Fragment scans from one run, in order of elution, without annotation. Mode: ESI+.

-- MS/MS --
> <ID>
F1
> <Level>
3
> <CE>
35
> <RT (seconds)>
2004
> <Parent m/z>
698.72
601.698[100]  650.110[61]  524.445[21]  685.179[17]  329.731[16]  655.886[16]  476.031[13]  689.686[13]
413.208[11]  602.486[10]  677.233[10]  525.098[10]  446.350[9]  621.880[9]  587.478[9]  366.424[8]
651.613[7]  552.888[6]  682.726[5]  650.840[5]  544.265[5]  349.187[4]

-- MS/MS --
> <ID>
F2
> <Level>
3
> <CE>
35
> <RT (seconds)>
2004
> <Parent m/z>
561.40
367.223[100]  407.349[69]  428.550[25]  447.399[12]  368.551[6]  475.333[5]

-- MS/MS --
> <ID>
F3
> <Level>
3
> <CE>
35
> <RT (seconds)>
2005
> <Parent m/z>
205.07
188.114[100]

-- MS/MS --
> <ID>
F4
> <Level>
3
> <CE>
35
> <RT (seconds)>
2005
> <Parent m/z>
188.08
146.041[100]  159.843[39]  143.709[5]  58.486[4]

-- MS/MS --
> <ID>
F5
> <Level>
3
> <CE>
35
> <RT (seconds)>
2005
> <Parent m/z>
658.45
310.264[100]  561.494[50]  407.422[36]  571.491[19]  446.270[12]  348.962[10]  464.252[9]  447.465[9]
639.989[8]  213.155[7]  369.871[6]  562.481[6]  349.628[5]  262.036[5]  641.570[5]

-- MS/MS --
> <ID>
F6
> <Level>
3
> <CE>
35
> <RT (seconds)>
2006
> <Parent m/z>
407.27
213.118[100]  310.243[84]  292.154[9]

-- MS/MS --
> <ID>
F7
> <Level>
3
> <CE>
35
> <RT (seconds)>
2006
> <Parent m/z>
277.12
231.147[100]  259.063[55]  166.097[31]

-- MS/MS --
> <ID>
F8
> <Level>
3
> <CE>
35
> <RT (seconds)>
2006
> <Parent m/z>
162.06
144.987[100]  116.041[6]

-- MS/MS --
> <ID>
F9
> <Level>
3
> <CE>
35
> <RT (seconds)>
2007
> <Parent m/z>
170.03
83.780[100]  142.105[98]  140.523[11]  124.087[4]

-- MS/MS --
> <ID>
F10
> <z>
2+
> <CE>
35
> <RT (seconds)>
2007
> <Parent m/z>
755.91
658.439[100]  407.378[76]  561.404[59]  659.474[38]  698.688[38]  950.551[24]  562.474[22]  621.595[20]
446.382[19]  1257.796[18]  1047.707[17]  464.332[17]  408.389[14]  689.817[13]  310.142[12]  349.323[12]
573.046[11]  670.162[11]  543.394[9]  367.342[9]  951.567[9]  1048.573[8]  640.547[7]  738.468[7]
1144.793[6]  1006.786[6]  524.890[6]  465.475[5]

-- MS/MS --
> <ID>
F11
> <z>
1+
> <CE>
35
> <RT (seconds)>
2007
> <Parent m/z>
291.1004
162.025[100]  170.064[61]  144.951[28]  273.148[18]  274.190[6]  245.042[5]

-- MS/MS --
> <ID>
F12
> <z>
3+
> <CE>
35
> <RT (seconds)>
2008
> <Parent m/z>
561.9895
776.506[100]  777.160[64]  692.755[55]  550.536[37]  512.002[36]  518.353[31]  524.409[26]  767.824[22]
552.638[19]  737.478[19]  786.419[16]  683.708[13]  512.715[13]  592.211[12]  642.599[12]  768.602[11]
728.951[9]  738.130[9]  740.968[9]  599.503[9]  648.873[9]  672.655[8]  682.498[8]  541.661[7]
720.317[7]  546.783[7]  543.293[6]  488.688[6]

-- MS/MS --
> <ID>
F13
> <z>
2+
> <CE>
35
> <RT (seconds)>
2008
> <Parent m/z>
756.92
699.128[100]  659.427[73]  408.190[58]  562.454[48]  951.776[44]  561.486[36]  621.797[36]  1048.678[33]
573.191[31]  407.248[28]  747.549[27]  658.521[25]  1145.840[24]  1047.591[22]  950.514[21]  1258.784[19]
465.292[16]  660.610[15]  670.361[15]  1049.744[15]  731.035[14]  739.341[13]  1259.651[12]  740.798[12]
544.412[12]  738.506[11]  794.048[11]  742.597[10]

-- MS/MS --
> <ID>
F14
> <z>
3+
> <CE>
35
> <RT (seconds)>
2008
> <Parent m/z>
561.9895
776.769[100]  692.745[44]  511.968[29]  777.565[19]  518.218[17]  552.796[16]  550.453[15]  737.756[13]
524.402[12]  786.147[11]  684.240[11]  518.999[11]  768.616[11]  494.809[10]  728.894[10]  488.932[9]
787.033[8]  506.357[7]  649.283[7]  551.154[6]  767.753[6]  507.083[6]  543.315[6]  693.665[6]
301.179[6]  622.692[6]  631.312[6]  642.753[6]

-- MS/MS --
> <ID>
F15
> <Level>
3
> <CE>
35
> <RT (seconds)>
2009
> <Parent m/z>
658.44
561.320[100]  310.249[87]  464.224[43]  407.267[40]  571.376[36]  640.571[14]  252.260[14]  349.161[11]
447.111[8]  543.562[8]  213.144[8]  349.776[5]  471.101[4]

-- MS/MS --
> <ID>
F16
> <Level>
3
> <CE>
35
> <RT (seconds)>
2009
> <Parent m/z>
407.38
213.007[100]  310.269[67]  214.057[4]

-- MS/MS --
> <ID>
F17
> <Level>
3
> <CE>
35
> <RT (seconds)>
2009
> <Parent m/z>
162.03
144.956[100]  116.003[8]

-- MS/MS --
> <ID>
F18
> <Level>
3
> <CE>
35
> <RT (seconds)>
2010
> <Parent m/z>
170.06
83.957[100]  142.069[68]  124.117[14]

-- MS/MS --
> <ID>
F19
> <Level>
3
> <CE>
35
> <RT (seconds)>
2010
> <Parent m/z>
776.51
758.832[100]  767.875[36]  720.064[26]  682.997[20]  759.505[14]  711.722[14]  423.343[14]  640.704[13]
662.810[12]  573.669[12]  728.542[11]  723.782[10]  762.320[10]  310.250[9]  718.559[9]  675.045[9]
622.375[7]  684.047[7]  741.597[6]  565.703[6]  669.909[6]  625.825[6]  676.586[6]  763.117[5]
703.464[5]  772.167[5]  657.950[4]  694.618[4]

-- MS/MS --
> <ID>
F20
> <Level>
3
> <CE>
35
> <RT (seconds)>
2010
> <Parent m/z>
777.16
768.132[100]  762.667[50]  684.260[49]  767.488[44]  720.514[40]  675.590[38]  640.847[27]  759.048[25]
522.165[22]  712.142[22]  507.579[20]  759.921[20]  661.625[20]  753.783[19]  619.394[17]  613.412[15]
578.091[13]  670.420[12]  678.115[12]  685.105[12]  718.918[12]  657.644[12]  697.052[11]  395.265[10]
672.503[10]  423.285[10]  732.709[9]  583.640[9]

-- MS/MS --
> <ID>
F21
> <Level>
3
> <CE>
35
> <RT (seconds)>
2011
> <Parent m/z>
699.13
650.318[100]  602.289[96]  524.679[43]  622.010[23]  427.485[23]  651.047[20]  553.218[14]  542.601[13]
204.680[11]  603.250[9]  291.156[9]  605.821[9]  636.684[8]  270.135[6]  670.967[6]  582.623[4]

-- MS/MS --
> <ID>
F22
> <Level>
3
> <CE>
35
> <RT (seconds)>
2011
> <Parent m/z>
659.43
562.489[100]  572.448[31]  311.247[30]  310.182[29]  408.315[29]  571.670[19]  594.031[18]  350.296[14]
544.658[9]  465.460[8]  464.542[8]  563.560[8]  312.254[7]  463.902[7]  543.502[6]  407.308[5]
261.919[4]  213.379[4]

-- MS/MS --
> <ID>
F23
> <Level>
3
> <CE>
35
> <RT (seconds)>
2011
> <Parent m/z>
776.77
758.970[100]  767.704[95]  762.736[73]  727.771[56]  732.965[55]  768.566[49]  754.022[37]  760.101[36]
720.589[34]  640.698[33]  635.939[32]  745.581[31]  719.979[26]  663.140[25]  741.041[23]  691.272[20]
316.583[19]  423.374[17]  670.499[17]  684.823[16]  764.154[16]  692.494[16]  735.673[15]  671.294[14]
515.077[14]  395.477[14]  622.566[14]  742.050[13]

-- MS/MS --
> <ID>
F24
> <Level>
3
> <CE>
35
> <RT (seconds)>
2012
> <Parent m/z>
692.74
684.202[100]  592.894[83]  600.460[54]  643.009[50]  670.295[46]  638.849[41]  599.503[41]

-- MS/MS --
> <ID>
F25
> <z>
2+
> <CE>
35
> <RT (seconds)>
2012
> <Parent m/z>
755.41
658.439[100]  561.383[63]  407.239[55]  698.411[17]  950.660[16]  737.466[16]  310.258[14]  446.298[12]
464.340[12]  1047.542[11]  349.325[9]  621.382[6]  543.461[5]  1144.664[5]  670.024[5]  746.974[5]
1257.644[5]  699.534[5]  640.369[5]

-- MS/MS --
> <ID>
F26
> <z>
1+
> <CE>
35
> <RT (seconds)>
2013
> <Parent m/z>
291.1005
161.941[100]  170.007[54]  144.955[20]  273.036[11]  274.035[9]

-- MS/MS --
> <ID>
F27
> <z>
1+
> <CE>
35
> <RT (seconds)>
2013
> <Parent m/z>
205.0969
187.992[100]

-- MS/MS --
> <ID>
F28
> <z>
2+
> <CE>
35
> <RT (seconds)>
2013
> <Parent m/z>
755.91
658.417[100]  407.273[85]  561.333[62]  698.842[39]  659.485[35]  950.659[34]  1047.577[19]  562.460[19]
349.184[17]  622.070[16]  446.425[15]  737.513[14]  310.214[13]  464.326[13]  951.719[12]  408.342[11]
367.304[10]  621.417[9]  1144.659[9]  1258.740[9]  572.922[8]  640.539[8]  524.541[7]  1048.655[7]
1257.870[6]  811.113[6]  670.048[6]  706.628[5]

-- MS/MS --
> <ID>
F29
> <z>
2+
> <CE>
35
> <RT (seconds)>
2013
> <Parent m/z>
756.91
659.442[100]  562.438[65]  698.815[65]  408.342[53]  951.639[49]  561.352[42]  407.288[38]  950.603[31]
1048.688[30]  621.746[30]  1258.710[27]  699.606[27]  464.315[26]  660.468[25]  1047.651[24]  658.338[19]
670.305[18]  1145.682[17]  738.547[16]  1257.692[16]  1049.676[15]  465.265[14]  573.490[14]  447.268[12]
367.303[12]  1144.587[11]  524.875[11]  544.495[11]

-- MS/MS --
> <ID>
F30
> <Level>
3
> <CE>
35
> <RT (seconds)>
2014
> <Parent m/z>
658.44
561.473[100]  310.229[86]  571.394[79]  407.391[48]  464.260[48]  640.403[34]  349.249[25]  213.167[13]
543.307[12]  251.897[12]  560.870[10]  418.024[10]  446.351[9]  270.240[8]

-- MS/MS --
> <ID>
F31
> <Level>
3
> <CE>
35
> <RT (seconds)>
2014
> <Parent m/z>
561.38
407.349[100]  367.275[15]  464.370[13]  446.349[13]  310.224[6]  212.981[4]

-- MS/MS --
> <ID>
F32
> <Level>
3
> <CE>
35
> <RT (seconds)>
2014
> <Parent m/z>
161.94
144.952[100]  115.976[8]

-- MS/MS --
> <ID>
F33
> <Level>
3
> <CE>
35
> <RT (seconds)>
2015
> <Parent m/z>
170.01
83.914[100]  141.941[56]  124.071[14]

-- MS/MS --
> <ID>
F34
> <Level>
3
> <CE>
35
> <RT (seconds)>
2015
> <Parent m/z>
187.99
145.937[100]  144.052[8]

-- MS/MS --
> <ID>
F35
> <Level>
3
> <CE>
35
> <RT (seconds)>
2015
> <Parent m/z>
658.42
310.162[100]  561.315[87]  464.309[65]  571.359[60]  407.260[41]  349.253[32]  640.557[31]  543.335[22]
213.170[21]  446.288[17]  447.085[7]  641.521[6]  367.410[5]  195.053[5]  213.998[5]  310.764[5]

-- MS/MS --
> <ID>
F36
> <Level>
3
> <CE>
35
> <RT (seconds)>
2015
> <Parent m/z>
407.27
213.083[100]  310.216[84]  194.988[6]

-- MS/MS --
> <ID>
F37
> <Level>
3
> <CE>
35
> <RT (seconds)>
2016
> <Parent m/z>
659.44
311.192[100]  572.440[69]  310.305[60]  562.437[49]  194.941[24]  349.585[21]  322.402[20]  464.347[10]
590.510[5]

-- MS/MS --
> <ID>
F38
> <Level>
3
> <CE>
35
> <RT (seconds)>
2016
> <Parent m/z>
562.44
408.286[100]  407.264[53]  367.408[48]  368.338[37]  447.516[11]  465.374[9]  310.987[8]  270.134[7]
310.116[4]

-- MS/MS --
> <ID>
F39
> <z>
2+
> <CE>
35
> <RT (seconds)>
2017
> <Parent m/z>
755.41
658.388[100]  561.431[66]  407.260[58]  950.607[20]  698.453[19]  446.322[17]  1257.679[16]  1047.693[14]
464.399[11]  901.392[11]  621.426[11]  310.236[11]  1144.787[8]  737.554[7]  1006.554[7]  349.243[6]
367.285[6]  543.357[5]  612.593[4]  892.886[4]

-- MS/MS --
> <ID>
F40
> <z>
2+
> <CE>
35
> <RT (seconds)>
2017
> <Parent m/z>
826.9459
1103.615[100]  550.402[63]  1104.608[43]  769.493[29]  898.551[18]  561.467[16]  995.582[15]  692.492[15]
742.985[15]  791.647[15]  551.503[14]  770.164[12]  755.494[11]  658.447[11]  899.733[9]  1287.891[8]
644.121[8]  464.443[8]  1092.686[8]  1189.637[8]  1286.714[7]  1484.853[6]  595.800[6]  996.711[5]
367.335[5]  1190.647[5]  743.630[5]  1093.686[4]

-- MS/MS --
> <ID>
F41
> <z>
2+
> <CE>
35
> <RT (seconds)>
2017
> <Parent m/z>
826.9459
1103.645[100]  550.466[70]  1104.622[67]  769.702[38]  692.541[29]  743.204[25]  551.497[19]  898.547[18]
693.315[17]  995.732[17]  1286.928[16]  899.625[14]  561.365[14]  1190.784[13]  658.511[13]  367.349[11]
464.228[11]  1105.628[10]  1189.766[10]  644.073[9]  1287.761[8]  755.631[7]  760.921[7]  996.668[7]
791.630[7]  1093.878[7]  1259.675[7]  770.630[6]

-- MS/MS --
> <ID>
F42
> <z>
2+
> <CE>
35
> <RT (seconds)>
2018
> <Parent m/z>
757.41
699.294[100]  952.660[69]  561.560[47]  659.438[46]  951.628[42]  660.583[41]  562.423[40]  408.296[34]
1048.625[30]  670.887[30]  1259.708[28]  407.279[25]  409.380[24]  728.938[22]  464.404[22]  525.350[20]
465.272[20]  1146.680[19]  1049.538[19]  1258.815[19]  621.690[18]  851.544[17]  622.612[17]  658.350[17]
563.443[16]  736.408[16]  836.397[14]  700.149[14]

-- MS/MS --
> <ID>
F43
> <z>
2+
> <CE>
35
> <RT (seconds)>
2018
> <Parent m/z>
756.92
659.466[100]  562.394[63]  408.322[60]  698.889[58]  561.316[54]  621.874[53]  951.620[50]  950.693[48]
407.356[48]  1048.785[44]  1258.881[39]  464.382[35]  1145.764[35]  699.592[34]  465.325[24]  660.587[23]
670.641[22]  1047.826[21]  717.852[20]  952.579[20]  658.344[18]  641.522[17]  1049.662[16]  367.127[15]
747.344[14]  368.333[13]  573.644[13]  739.168[13]

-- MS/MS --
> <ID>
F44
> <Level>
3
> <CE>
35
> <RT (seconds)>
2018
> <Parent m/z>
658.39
310.165[100]  561.308[81]  571.349[66]  407.379[41]  464.423[37]  349.160[26]  446.186[20]  640.463[13]
213.047[7]  543.160[7]  195.369[5]

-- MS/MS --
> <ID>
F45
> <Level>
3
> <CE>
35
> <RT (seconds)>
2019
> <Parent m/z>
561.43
407.401[100]  367.269[19]  464.435[17]  446.211[9]  310.029[6]  543.211[5]  349.311[5]

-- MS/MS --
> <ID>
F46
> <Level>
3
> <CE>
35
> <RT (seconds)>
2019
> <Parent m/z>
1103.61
561.257[100]  909.262[75]  1006.469[72]  367.283[57]  1085.670[47]  463.979[47]  812.601[41]  317.843[33]
909.863[32]  389.339[29]  543.403[28]  988.707[27]  755.504[21]  737.210[21]  658.482[18]  475.471[14]
996.402[13]  349.421[7]  841.637[6]

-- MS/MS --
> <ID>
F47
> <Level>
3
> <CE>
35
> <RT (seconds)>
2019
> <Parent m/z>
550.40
437.350[100]  522.348[74]  533.488[65]  394.253[55]  532.525[40]  508.284[28]  479.434[26]  462.321[19]
489.583[16]  505.448[16]  382.249[12]  490.539[10]  247.979[8]  480.249[8]  463.388[7]  365.321[7]
339.977[7]  158.491[7]  465.393[6]  223.906[6]  534.250[6]  411.377[6]  506.398[4]

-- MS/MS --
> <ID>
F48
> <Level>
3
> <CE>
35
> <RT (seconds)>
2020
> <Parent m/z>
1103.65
561.370[100]  755.593[86]  1006.533[63]  909.449[45]  794.579[25]  1085.504[24]  658.496[21]  367.585[15]
543.332[9]  919.493[5]

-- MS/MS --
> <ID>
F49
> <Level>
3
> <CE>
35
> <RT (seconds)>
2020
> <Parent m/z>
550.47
533.278[100]  522.564[67]  479.383[49]  437.418[43]  532.414[40]  382.253[22]  421.420[21]  505.464[18]
393.892[18]  461.416[16]  517.239[14]  340.307[14]  438.536[13]  269.302[11]  514.193[11]  378.034[10]
480.562[10]  523.332[10]  490.118[9]  515.665[9]  507.692[8]  509.617[7]  489.177[5]  508.554[5]

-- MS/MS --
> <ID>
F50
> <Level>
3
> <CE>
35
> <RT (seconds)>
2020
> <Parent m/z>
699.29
651.009[100]  602.084[84]  690.647[49]  621.339[35]  641.898[26]  188.322[18]  593.212[8]

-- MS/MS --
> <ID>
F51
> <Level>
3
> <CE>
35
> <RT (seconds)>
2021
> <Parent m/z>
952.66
422.303[100]  924.773[94]  935.652[67]  517.340[53]  934.473[52]  505.451[52]  795.576[35]  576.979[26]
908.201[21]  892.467[17]  923.551[16]  813.623[14]  891.860[6]

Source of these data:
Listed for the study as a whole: food metagenome, blank sample
Acquired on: LTQ-FT (Thermo Fisher Scientific)
Run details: food: Pork sausage Vienna; organism: food metagenome
Project: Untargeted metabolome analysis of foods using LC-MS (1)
